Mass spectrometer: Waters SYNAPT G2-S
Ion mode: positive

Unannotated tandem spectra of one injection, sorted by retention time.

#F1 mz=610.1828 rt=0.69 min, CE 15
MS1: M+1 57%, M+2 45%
(400.982;274)
(356.067;194)
(355.076;345)
(355.069;999)
(282.053;192)
(281.050;654)
(268.996;222)
(266.999;832)
(221.085;488)
(147.066;225)

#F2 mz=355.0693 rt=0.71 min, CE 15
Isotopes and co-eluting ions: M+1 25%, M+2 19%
(355.071;410)
(342.022;305)
(287.102;283)
(286.007;354)
(268.996;550)
(267.002;532)
(266.996;999)
(250.972;591)
(250.962;327)
(119.085;272)

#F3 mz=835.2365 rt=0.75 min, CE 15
(357.066;999)
(356.071;686)
(355.069;644)
(342.014;320)
(283.054;385)
(282.052;526)
(281.049;733)
(266.999;571)
(223.081;392)
(221.082;410)

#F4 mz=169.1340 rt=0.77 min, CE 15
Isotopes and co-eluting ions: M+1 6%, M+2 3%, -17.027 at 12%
(141.166;714)
(117.064;999)
(113.016;904)
(111.090;666)
(101.109;666)

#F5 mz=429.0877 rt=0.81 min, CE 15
(342.015;510)
(341.017;891)
(324.984;255)
(312.305;322)
(312.290;285)
(311.297;672)
(311.292;304)
(207.041;220)
(182.188;216)
(147.068;999)

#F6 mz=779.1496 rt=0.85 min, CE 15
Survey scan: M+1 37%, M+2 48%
(779.152;999)
(651.672;337)
(572.504;159)
(535.470;317)
(523.483;217)
(523.453;166)
(509.445;232)
(394.218;174)
(283.267;197)
(213.848;190)

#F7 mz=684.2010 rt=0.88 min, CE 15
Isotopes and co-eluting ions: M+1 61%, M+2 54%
(429.089;402)
(400.982;189)
(355.069;330)
(343.014;138)
(342.021;179)
(341.019;999)
(281.051;279)
(221.084;343)
(207.033;318)
(147.067;164)

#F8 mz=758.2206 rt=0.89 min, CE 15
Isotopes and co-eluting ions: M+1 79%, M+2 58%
(758.215;155)
(415.034;187)
(355.069;204)
(342.017;139)
(341.016;438)
(282.052;195)
(281.051;999)
(221.084;286)
(207.033;224)
(147.066;198)

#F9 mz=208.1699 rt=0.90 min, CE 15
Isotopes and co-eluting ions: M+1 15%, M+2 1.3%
(208.170;979)
(193.145;526)
(192.138;999)
(178.126;108)
(178.122;217)
(177.114;117)
(176.110;134)
(176.105;81)
(162.091;216)
(148.077;84)

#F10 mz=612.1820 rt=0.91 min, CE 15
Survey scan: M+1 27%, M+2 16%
(357.073;250)
(357.061;251)
(356.070;596)
(355.070;468)
(332.186;999)
(283.048;462)
(269.000;296)
(267.996;305)
(267.001;732)
(221.084;338)

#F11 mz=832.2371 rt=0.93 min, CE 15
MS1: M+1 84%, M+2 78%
(832.236;190)
(357.066;192)
(356.069;295)
(355.069;999)
(341.019;323)
(283.051;125)
(281.051;656)
(266.999;379)
(221.085;439)
(147.066;119)

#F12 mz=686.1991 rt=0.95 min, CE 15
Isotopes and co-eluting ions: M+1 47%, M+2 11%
(431.083;759)
(430.086;467)
(429.085;422)
(356.068;320)
(343.015;999)
(342.018;777)
(341.020;806)
(281.050;364)
(221.084;661)
(207.031;617)

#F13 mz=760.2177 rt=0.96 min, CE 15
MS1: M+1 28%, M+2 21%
(357.066;200)
(355.072;211)
(343.013;221)
(342.017;274)
(341.017;353)
(283.048;425)
(282.051;469)
(281.052;999)
(221.084;287)
(147.067;295)

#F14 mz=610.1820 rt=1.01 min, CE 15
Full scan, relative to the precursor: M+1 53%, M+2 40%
(415.036;157)
(400.987;340)
(357.073;228)
(356.069;324)
(355.070;999)
(281.050;482)
(268.003;199)
(266.999;696)
(221.084;596)
(147.067;184)

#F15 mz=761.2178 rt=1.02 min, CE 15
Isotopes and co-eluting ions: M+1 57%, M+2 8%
(357.067;325)
(343.013;410)
(341.017;394)
(283.047;999)
(282.050;983)
(281.053;799)
(281.046;365)
(266.997;270)
(223.083;286)
(147.068;431)

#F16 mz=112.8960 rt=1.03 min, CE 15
(112.095;999)

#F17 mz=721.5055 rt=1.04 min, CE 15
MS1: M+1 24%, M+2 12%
(721.502;320)
(630.640;217)
(602.983;100)
(541.750;146)
(501.527;103)
(391.077;117)
(249.144;206)
(176.875;132)
(138.006;100)
(111.115;999)

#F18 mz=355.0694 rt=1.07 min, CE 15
(338.854;237)
(324.988;259)
(268.001;251)
(267.001;612)
(266.996;999)
(250.970;403)
(250.963;243)
(208.104;479)
(195.844;338)
(178.964;263)

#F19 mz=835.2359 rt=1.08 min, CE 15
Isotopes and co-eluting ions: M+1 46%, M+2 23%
(357.069;332)
(355.070;999)
(342.015;453)
(341.016;250)
(283.046;251)
(282.053;590)
(281.050;571)
(267.000;334)
(222.084;302)
(221.085;425)

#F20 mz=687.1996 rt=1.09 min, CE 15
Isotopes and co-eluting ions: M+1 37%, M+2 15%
(431.084;370)
(430.084;412)
(357.069;313)
(343.015;999)
(342.021;362)
(341.018;706)
(221.085;440)
(209.028;305)
(207.031;286)
(147.066;276)

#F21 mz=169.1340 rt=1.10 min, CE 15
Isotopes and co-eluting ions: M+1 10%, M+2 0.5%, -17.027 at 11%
(169.133;999)
(156.083;585)
(153.138;463)
(139.019;390)
(138.081;463)
(118.064;609)

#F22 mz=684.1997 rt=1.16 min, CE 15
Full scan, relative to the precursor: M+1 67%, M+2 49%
(429.086;380)
(355.070;511)
(343.015;207)
(342.016;347)
(341.017;999)
(281.052;294)
(267.000;272)
(221.084;467)
(207.033;380)
(147.066;265)

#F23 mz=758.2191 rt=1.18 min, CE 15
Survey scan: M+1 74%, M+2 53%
(503.103;120)
(415.036;131)
(341.017;415)
(326.965;201)
(283.049;193)
(282.051;287)
(281.051;999)
(221.085;340)
(207.031;213)
(147.067;300)

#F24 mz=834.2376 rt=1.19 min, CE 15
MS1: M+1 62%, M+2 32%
(357.067;635)
(356.067;558)
(355.074;913)
(355.066;599)
(341.019;286)
(281.051;999)
(268.001;238)
(266.996;275)
(221.083;524)
(147.066;232)

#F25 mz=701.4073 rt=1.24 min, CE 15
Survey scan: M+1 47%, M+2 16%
(701.407;999)
(661.293;17)
(660.289;92)
(659.285;90)
(309.276;7)
(307.266;6)
(307.258;9)

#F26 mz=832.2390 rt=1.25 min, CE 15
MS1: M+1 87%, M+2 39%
(356.069;285)
(355.070;999)
(342.018;152)
(341.020;146)
(282.053;205)
(281.051;802)
(267.000;458)
(221.084;565)
(207.033;191)
(147.065;273)

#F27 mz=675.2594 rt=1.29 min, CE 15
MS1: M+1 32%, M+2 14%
(675.263;999)
(514.243;57)
(513.245;170)
(371.105;79)
(343.072;86)
(304.164;83)
(211.088;50)
(210.087;587)
(165.048;117)
(127.051;166)

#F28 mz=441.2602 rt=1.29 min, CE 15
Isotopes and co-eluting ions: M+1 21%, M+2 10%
(441.258;999)
(426.374;576)
(264.266;686)
(256.169;688)
(202.110;456)
(170.055;812)
(165.050;719)
(139.052;466)
(127.052;667)
(102.093;562)

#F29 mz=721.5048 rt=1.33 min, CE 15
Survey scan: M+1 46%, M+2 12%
(721.495;298)
(610.488;139)
(514.466;155)
(423.349;120)
(417.121;402)
(398.238;347)
(374.200;120)
(373.200;492)
(373.191;120)
(343.074;999)

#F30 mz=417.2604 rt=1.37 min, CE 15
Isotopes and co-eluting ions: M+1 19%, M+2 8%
(417.261;999)
(120.089;11)
(119.086;22)

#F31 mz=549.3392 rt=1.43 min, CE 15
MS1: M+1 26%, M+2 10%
(549.339;999)

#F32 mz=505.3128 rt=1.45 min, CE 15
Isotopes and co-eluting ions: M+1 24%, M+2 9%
(505.340;5)
(505.313;999)
(505.268;5)

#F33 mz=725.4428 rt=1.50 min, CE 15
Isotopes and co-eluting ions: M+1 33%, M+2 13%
(725.443;999)

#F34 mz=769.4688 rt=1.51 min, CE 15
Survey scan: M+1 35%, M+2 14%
(769.469;999)

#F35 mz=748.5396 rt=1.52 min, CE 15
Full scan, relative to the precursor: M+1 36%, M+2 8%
(748.539;999)
(733.523;21)
(733.505;13)
(732.517;115)
(731.512;303)
(591.355;26)
(221.141;24)
(177.112;60)
(133.086;132)
(117.092;19)

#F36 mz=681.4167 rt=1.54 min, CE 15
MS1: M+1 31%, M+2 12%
(681.417;999)
(429.086;15)
(355.068;9)
(342.019;6)
(341.019;22)
(341.012;13)
(266.999;12)
(221.085;11)
(207.032;12)
(133.085;7)

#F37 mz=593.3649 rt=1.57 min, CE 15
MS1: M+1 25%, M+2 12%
(593.395;23)
(593.365;999)

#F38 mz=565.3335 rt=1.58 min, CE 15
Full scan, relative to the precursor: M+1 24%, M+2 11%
(565.372;9)
(565.334;999)
(564.361;8)

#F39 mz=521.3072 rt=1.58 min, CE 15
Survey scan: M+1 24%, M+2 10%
(521.307;999)
(392.995;6)
(283.261;7)
(205.776;23)
(133.100;9)
(112.895;8)

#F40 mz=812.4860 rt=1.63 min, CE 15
(812.486;999)
(805.048;9)
(777.466;10)
(776.958;16)
(776.464;14)
(776.448;17)
(177.114;6)
(133.085;18)

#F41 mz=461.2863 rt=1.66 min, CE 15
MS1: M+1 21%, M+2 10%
(461.287;999)
(445.387;7)
(444.381;13)
(400.352;11)
(263.226;6)
(262.217;29)
(238.218;9)
(187.148;7)
(120.981;6)
(119.086;7)

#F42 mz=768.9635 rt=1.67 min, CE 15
(768.959;675)
(762.039;110)
(733.925;138)
(727.474;152)
(599.495;149)
(577.893;135)
(523.463;137)
(486.147;114)
(195.004;999)
(184.076;212)

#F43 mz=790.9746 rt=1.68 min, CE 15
(790.979;291)
(775.537;110)
(485.408;23)
(432.502;23)
(198.976;27)
(185.078;80)
(184.073;999)
(166.062;26)
(133.085;67)
(125.000;96)

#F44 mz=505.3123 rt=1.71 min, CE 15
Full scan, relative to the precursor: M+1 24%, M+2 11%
(505.312;999)

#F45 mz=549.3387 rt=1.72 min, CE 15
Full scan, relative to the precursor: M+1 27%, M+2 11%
(549.339;999)
(298.343;7)

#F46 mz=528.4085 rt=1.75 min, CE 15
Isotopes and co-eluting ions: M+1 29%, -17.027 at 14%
(528.403;303)
(511.381;999)
(371.226;299)
(327.200;255)
(274.242;417)
(221.088;244)
(177.115;467)
(177.111;232)
(151.033;240)
(133.084;763)

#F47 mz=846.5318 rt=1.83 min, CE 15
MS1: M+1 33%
(846.533;999)
(844.529;44)
(789.487;77)
(789.464;64)
(788.462;196)
(787.458;571)
(786.454;375)
(785.445;54)
(662.462;86)
(184.074;278)

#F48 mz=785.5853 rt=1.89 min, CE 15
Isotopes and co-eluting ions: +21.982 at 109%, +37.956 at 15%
(785.586;82)
(647.500;45)
(645.486;34)
(185.077;75)
(184.074;999)
(125.001;68)

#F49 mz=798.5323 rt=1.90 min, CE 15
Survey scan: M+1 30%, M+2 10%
(798.525;209)
(740.470;45)
(739.455;116)
(738.457;74)
(737.445;23)
(313.271;30)
(185.077;58)
(184.074;999)
(125.000;72)
(104.108;21)

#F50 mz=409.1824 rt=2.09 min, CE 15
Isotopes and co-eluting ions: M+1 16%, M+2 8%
(409.182;999)
(405.941;11)
(392.262;10)
(349.251;14)
(327.083;11)
(293.150;11)
(275.142;12)
(259.048;11)
(231.151;11)
(120.081;8)

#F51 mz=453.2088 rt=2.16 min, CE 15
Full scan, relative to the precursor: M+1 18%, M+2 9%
(453.208;999)
(436.191;7)
(337.119;6)
(313.273;28)
(311.257;16)
(282.280;6)

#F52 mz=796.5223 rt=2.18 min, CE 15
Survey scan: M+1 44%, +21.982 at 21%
(796.522;999)
(740.468;58)
(739.463;170)
(739.446;76)
(738.451;266)
(737.449;534)
(613.456;36)
(575.500;34)
(184.075;55)
(184.071;39)

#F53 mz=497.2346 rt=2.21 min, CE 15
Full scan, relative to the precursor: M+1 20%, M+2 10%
(497.235;999)
(185.077;10)
(184.073;97)
(166.063;6)
(125.000;20)
(104.107;16)

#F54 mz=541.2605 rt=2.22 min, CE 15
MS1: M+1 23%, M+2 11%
(541.261;999)
(485.264;6)
(184.073;44)
(125.002;7)
(104.107;9)

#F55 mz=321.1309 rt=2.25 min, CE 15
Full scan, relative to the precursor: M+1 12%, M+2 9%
(321.130;999)
(281.055;966)
(281.050;280)
(266.017;512)
(265.027;356)
(265.020;660)
(248.995;251)
(248.987;745)
(212.108;231)
(151.134;277)

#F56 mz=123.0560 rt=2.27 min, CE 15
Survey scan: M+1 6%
(123.056;999)
(112.935;11)
(110.045;16)
(109.002;16)
(108.009;19)
(107.983;26)
(106.030;49)
(105.917;25)
(105.044;10)
(101.052;7)

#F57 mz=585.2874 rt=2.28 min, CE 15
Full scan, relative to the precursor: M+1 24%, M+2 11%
(585.286;999)

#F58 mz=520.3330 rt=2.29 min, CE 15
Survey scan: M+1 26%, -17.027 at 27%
(520.338;84)
(503.305;65)
(502.333;53)
(185.082;30)
(184.074;999)
(166.062;31)
(133.087;109)
(125.002;46)
(124.998;57)
(104.108;160)

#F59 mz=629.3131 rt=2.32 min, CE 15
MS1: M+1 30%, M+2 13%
(629.312;999)

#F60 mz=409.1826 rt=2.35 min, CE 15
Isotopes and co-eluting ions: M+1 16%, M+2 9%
(409.182;999)
(387.127;10)
(357.966;7)
(251.261;7)
(244.256;9)
(240.293;7)
(226.244;12)
(187.840;7)
(181.996;7)
(173.058;8)

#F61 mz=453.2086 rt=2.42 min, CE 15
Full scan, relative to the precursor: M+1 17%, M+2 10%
(453.209;999)
(438.063;5)

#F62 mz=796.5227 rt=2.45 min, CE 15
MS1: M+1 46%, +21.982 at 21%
(796.522;999)
(740.463;40)
(739.467;140)
(739.454;116)
(738.455;322)
(737.447;621)
(575.503;58)
(184.076;73)
(184.071;63)
(162.956;67)

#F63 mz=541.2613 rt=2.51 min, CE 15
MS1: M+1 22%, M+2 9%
(541.260;999)
(184.073;30)

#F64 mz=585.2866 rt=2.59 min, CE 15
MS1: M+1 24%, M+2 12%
(585.287;999)
(528.166;5)
(488.032;6)
(432.134;7)
(313.273;9)
(253.172;5)
(133.089;6)
(122.095;7)

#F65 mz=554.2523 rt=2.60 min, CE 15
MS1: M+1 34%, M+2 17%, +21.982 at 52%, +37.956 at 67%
(554.249;999)
(538.242;39)
(537.243;175)
(536.236;420)
(519.225;103)
(518.232;380)
(502.208;54)
(500.219;48)
(500.205;40)
(499.213;42)

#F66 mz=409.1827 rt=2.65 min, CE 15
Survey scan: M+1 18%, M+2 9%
(409.183;999)
(391.175;10)
(343.198;13)
(319.691;11)
(315.927;14)
(197.107;11)
(157.105;12)
(126.025;22)
(117.073;10)
(105.069;13)

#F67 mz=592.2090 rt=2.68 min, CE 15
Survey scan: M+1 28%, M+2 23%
(592.207;999)
(552.227;13)
(550.291;18)
(518.226;8)
(497.234;8)
(426.226;10)
(350.172;8)
(251.098;8)
(184.078;9)
(133.086;8)

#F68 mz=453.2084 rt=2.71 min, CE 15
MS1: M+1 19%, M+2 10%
(453.209;999)
(451.009;7)
(436.325;6)
(435.341;7)
(435.212;7)
(417.043;6)
(313.272;7)
(283.188;5)
(187.146;5)

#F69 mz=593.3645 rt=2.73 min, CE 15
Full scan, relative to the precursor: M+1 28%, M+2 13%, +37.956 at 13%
(593.365;999)
(556.176;12)
(554.235;22)
(552.224;13)
(349.103;13)
(314.083;13)
(297.121;11)
(267.003;13)
(185.101;18)
(127.076;12)

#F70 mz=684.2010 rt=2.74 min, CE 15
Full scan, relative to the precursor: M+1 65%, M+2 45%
(429.090;470)
(355.069;260)
(343.016;234)
(342.019;328)
(341.017;999)
(324.987;219)
(281.050;203)
(267.000;242)
(221.087;191)
(207.033;290)

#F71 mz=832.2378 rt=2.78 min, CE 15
(356.070;124)
(355.070;535)
(341.017;166)
(281.050;467)
(266.996;135)
(221.087;143)
(221.083;194)
(207.032;122)
(184.074;999)
(147.065;122)

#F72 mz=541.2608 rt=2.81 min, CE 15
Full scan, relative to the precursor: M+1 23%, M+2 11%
(541.261;999)
(527.455;8)
(526.322;7)
(484.252;7)
(483.471;7)
(450.498;5)
(185.076;5)
(184.073;46)
(124.998;7)
(104.107;8)

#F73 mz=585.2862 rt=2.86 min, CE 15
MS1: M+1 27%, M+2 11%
(585.287;999)
(563.047;7)
(547.717;11)
(529.199;7)
(511.136;7)
(467.782;9)
(386.993;7)
(208.982;7)
(191.109;7)
(146.090;8)

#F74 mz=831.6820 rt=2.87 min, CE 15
(415.034;131)
(356.069;258)
(355.069;719)
(341.021;138)
(282.052;137)
(281.052;502)
(266.997;232)
(221.084;330)
(184.074;999)
(147.066;194)

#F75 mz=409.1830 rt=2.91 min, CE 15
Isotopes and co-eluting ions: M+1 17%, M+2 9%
(409.183;999)
(391.466;18)
(361.781;16)
(353.160;16)
(330.137;13)
(259.100;14)
(154.901;14)
(133.128;12)
(132.943;12)
(120.082;14)

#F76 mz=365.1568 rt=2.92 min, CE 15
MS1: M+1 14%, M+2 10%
(365.158;999)
(326.968;46)
(324.326;42)
(321.895;32)
(231.151;28)
(198.221;27)
(183.112;33)
(149.096;27)
(141.070;40)
(119.086;26)

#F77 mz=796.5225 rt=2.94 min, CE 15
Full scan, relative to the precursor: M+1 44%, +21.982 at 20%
(796.521;999)
(740.471;42)
(739.464;208)
(739.445;103)
(738.467;71)
(738.453;220)
(737.466;110)
(737.448;442)
(737.423;35)
(110.846;132)

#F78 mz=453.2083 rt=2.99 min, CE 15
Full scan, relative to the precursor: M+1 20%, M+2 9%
(453.208;999)
(414.756;10)
(408.412;7)
(361.285;7)
(351.331;10)
(303.671;8)
(296.292;6)
(256.241;6)
(235.207;5)
(137.129;7)

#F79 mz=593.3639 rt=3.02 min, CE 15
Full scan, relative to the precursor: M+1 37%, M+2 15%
(593.365;999)
(555.243;19)
(554.252;19)
(554.240;65)
(536.235;30)
(518.221;37)
(405.334;14)
(195.059;21)
(185.098;18)
(184.070;15)

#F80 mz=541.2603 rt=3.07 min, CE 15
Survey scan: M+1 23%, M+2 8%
(541.261;999)
(445.184;15)
(185.075;30)
(184.074;728)
(151.173;21)
(125.000;97)
(104.109;21)

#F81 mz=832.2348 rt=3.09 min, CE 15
(357.065;120)
(356.070;339)
(355.068;913)
(341.015;167)
(281.050;561)
(266.997;208)
(221.085;351)
(207.034;156)
(184.073;999)
(147.066;161)

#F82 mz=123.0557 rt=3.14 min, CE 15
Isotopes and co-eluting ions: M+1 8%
(123.056;999)
(110.087;51)
(107.208;40)

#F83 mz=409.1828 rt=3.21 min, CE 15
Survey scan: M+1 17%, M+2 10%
(409.183;999)
(404.308;15)
(269.267;18)
(249.877;14)
(236.014;14)
(231.208;14)
(172.174;17)
(144.088;15)
(134.095;14)
(112.895;15)

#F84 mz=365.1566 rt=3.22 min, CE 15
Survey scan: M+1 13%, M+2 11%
(365.158;999)
(359.410;69)
(326.961;113)
(263.199;69)
(235.121;59)
(213.115;59)
(181.101;63)
(119.086;72)
(115.055;102)
(100.025;56)

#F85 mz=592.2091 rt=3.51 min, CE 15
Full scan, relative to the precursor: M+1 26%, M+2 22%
(592.209;999)
(534.292;6)
(532.255;10)
(518.320;8)
(459.242;15)
(417.262;13)
(162.946;10)
(104.108;10)

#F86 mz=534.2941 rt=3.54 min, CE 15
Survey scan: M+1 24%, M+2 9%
(534.294;538)
(502.257;79)
(484.247;130)
(477.221;109)
(476.224;204)
(475.220;999)
(413.266;73)
(281.051;93)
(148.005;79)
(104.108;966)

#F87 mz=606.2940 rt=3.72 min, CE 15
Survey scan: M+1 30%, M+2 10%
(606.293;534)
(548.222;274)
(547.220;999)
(534.291;123)
(355.070;448)
(281.053;204)
(267.001;140)
(266.997;229)
(221.086;209)
(104.108;537)

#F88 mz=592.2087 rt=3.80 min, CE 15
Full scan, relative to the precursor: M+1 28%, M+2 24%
(592.210;999)
(554.239;8)
(535.306;9)
(534.285;12)
(532.255;12)
(460.252;6)
(459.250;29)
(417.258;7)
(162.945;8)
(104.108;38)

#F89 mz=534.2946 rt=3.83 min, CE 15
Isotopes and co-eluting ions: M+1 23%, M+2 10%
(534.293;567)
(502.258;77)
(484.249;80)
(477.225;86)
(476.224;225)
(475.222;999)
(395.257;62)
(281.051;172)
(148.005;80)
(104.108;776)

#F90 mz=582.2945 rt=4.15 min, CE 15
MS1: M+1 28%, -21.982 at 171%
(582.293;613)
(526.241;46)
(525.229;318)
(524.249;35)
(524.226;284)
(523.220;999)
(321.079;28)
(284.000;53)
(105.111;78)
(104.107;669)

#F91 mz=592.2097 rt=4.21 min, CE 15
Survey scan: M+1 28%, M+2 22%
(592.209;999)
(554.238;7)
(534.296;10)
(534.266;10)
(533.259;16)
(532.249;40)
(518.319;14)
(459.247;14)
(104.107;19)

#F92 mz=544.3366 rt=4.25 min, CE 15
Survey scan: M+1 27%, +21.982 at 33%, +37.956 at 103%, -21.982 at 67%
(544.337;356)
(488.281;223)
(487.278;999)
(486.264;140)
(485.263;566)
(485.252;151)
(341.303;130)
(184.073;966)
(125.000;130)
(104.108;478)

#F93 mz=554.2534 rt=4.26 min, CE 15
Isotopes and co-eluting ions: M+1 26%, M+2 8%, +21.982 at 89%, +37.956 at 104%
(554.248;999)
(537.241;236)
(536.239;731)
(518.242;183)
(518.228;376)
(500.217;733)
(499.220;813)
(429.239;494)
(411.229;253)
(104.107;707)

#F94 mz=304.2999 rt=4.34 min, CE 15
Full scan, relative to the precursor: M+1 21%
(304.299;991)
(272.161;57)
(266.995;140)
(265.025;50)
(250.968;67)
(213.238;186)
(212.241;471)
(212.236;999)
(208.171;52)
(157.087;62)

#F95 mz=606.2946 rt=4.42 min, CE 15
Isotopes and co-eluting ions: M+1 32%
(606.302;328)
(548.218;160)
(547.221;999)
(400.986;213)
(355.069;514)
(355.061;136)
(281.054;182)
(267.003;171)
(221.088;160)
(104.107;600)

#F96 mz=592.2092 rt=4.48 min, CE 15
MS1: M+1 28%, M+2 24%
(592.208;999)

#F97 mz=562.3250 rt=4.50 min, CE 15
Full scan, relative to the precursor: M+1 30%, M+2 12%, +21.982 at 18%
(562.322;955)
(507.243;344)
(505.252;161)
(505.232;153)
(504.252;524)
(503.250;999)
(503.224;102)
(502.235;123)
(123.081;98)
(104.107;829)

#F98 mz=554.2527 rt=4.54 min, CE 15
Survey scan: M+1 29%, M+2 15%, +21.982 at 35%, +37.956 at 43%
(554.250;999)
(536.240;437)
(519.240;159)
(518.230;552)
(500.225;160)
(500.213;254)
(499.219;406)
(429.245;252)
(429.235;240)
(104.106;181)

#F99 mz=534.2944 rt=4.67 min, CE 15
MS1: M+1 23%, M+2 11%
(534.294;613)
(484.250;74)
(477.223;79)
(476.226;192)
(475.221;999)
(413.263;84)
(281.053;116)
(281.046;73)
(148.003;77)
(104.107;613)

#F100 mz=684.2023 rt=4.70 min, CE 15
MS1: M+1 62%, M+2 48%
(430.090;188)
(429.088;430)
(355.070;434)
(342.019;324)
(341.018;999)
(281.050;318)
(266.999;208)
(221.085;368)
(207.031;279)
(147.066;238)
